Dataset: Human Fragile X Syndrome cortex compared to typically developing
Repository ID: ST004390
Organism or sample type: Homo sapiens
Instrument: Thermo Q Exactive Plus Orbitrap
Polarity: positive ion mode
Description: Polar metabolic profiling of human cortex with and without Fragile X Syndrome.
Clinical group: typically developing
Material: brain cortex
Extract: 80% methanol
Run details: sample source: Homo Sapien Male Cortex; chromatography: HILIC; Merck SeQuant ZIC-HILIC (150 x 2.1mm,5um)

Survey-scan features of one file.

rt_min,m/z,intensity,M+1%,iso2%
0.22,104.107,2.1e6,-,-
0.27,123.055,1.7e6,-,-
0.29,74.097,6.0e6,-,-
0.34,144.982,4.5e6,-,-
0.41,123.055,1.6e6,-,-
0.44,104.107,2.2e6,-,-
0.54,171.113,1.6e6,-,-
0.56,74.097,8.2e6,-,-
0.56,88.076,3.9e6,-,-
0.56,157.079,1.8e6,7,-
0.61,74.097,6.7e6,-,-
0.68,171.113,1.6e6,-,-
0.80,104.107,1.5e6,-,-
0.85,123.055,1.7e6,-,-
0.88,144.982,6.9e6,5,44
0.88,103.956,6.8e5,-,-
0.95,171.113,1.5e6,-,-
0.97,104.107,2.1e6,-,-
1.00,155.154,4.1e6,10,-
1.00,215.154,2.9e6,16,-
1.00,185.111,9.8e5,-,-
1.00,172.112,6.8e5,-,-
1.07,171.113,1.6e6,-,-
1.07,113.108,1.1e6,-,-
1.14,123.055,1.6e6,-,-
1.14,104.107,1.4e6,-,-
1.17,158.096,4.1e6,-,-
1.22,146.980,2.9e6,-,-
1.32,131.162,8.5e5,-,-
1.34,130.159,9.5e6,0,-
1.34,171.149,7.0e6,-,-
1.34,88.076,3.5e6,-,-
1.34,144.982,3.1e6,-,-
1.34,158.096,2.0e6,-,-
1.34,123.055,1.5e6,-,-
1.44,485.290,1.6e6,33,6
1.44,502.316,1.0e6,33,7
1.46,790.559,1.2e6,52,15
1.51,366.139,4.7e6,-,-
1.51,760.585,8.7e5,59,15
1.53,144.982,4.4e6,-,-
1.53,146.980,2.1e6,-,-
1.53,731.606,1.3e6,44,14
1.53,103.956,6.8e5,-,-
1.61,657.235,6.0e6,28,7
1.63,292.103,1.2e6,12,-
1.66,274.092,2.7e6,12,-
1.66,583.324,8.5e5,30,6
1.68,933.508,1.3e6,107,-
1.68,367.143,7.2e5,-,-
1.70,258.243,8.0e5,17,-
1.73,919.492,9.5e5,88,-
1.73,246.152,6.4e5,14,-
1.75,524.371,7.5e5,-,-
1.75,338.142,6.5e5,21,-
1.78,163.112,4.8e6,-,-
1.80,158.096,4.7e6,11,-
1.80,155.154,3.6e6,9,-
1.80,215.154,2.5e6,16,-
1.80,98.985,1.6e6,-,-
1.80,185.111,1.0e6,-,-
1.80,279.093,9.0e5,20,-
1.82,255.159,2.5e6,15,-
1.82,522.355,1.2e6,-,-
1.82,191.143,1.1e6,14,-
1.82,195.102,7.6e5,16,-
1.82,272.185,6.9e5,16,-
1.82,195.138,6.3e5,12,-
1.85,496.340,6.5e6,27,5
1.85,107.049,1.6e6,7,-
1.85,135.081,1.4e6,9,-
1.85,201.127,9.4e5,12,-
1.85,119.086,6.3e5,-,-
1.85,179.107,6.3e5,-,-
1.87,163.112,7.9e6,12,-
1.87,290.269,5.1e6,18,-
1.87,111.081,6.8e5,-,-
1.90,144.982,5.0e6,5,43
1.90,204.105,4.2e6,10,5
1.90,123.081,3.2e6,10,-
1.92,171.149,6.3e6,-,-
1.92,97.065,1.4e6,6,-
1.92,115.076,7.8e5,-,-
1.92,169.086,7.4e5,-,-
1.95,95.086,6.8e5,-,-
1.97,104.107,1.7e6,-,-
1.97,226.180,1.6e6,14,-
1.97,183.102,6.7e5,-,-
1.97,244.191,6.4e5,-,-
1.99,279.170,1.8e6,15,-
1.99,190.090,1.2e6,10,-
1.99,156.138,1.1e6,11,-
1.99,216.105,6.5e5,-,-
2.02,245.186,4.4e6,13,-
2.02,657.235,3.6e6,27,6
2.02,281.095,6.3e5,-,-
2.04,231.170,7.1e6,11,-
2.04,274.092,2.8e6,-,-
2.04,239.149,1.5e6,11,-
2.04,265.155,1.5e6,16,13
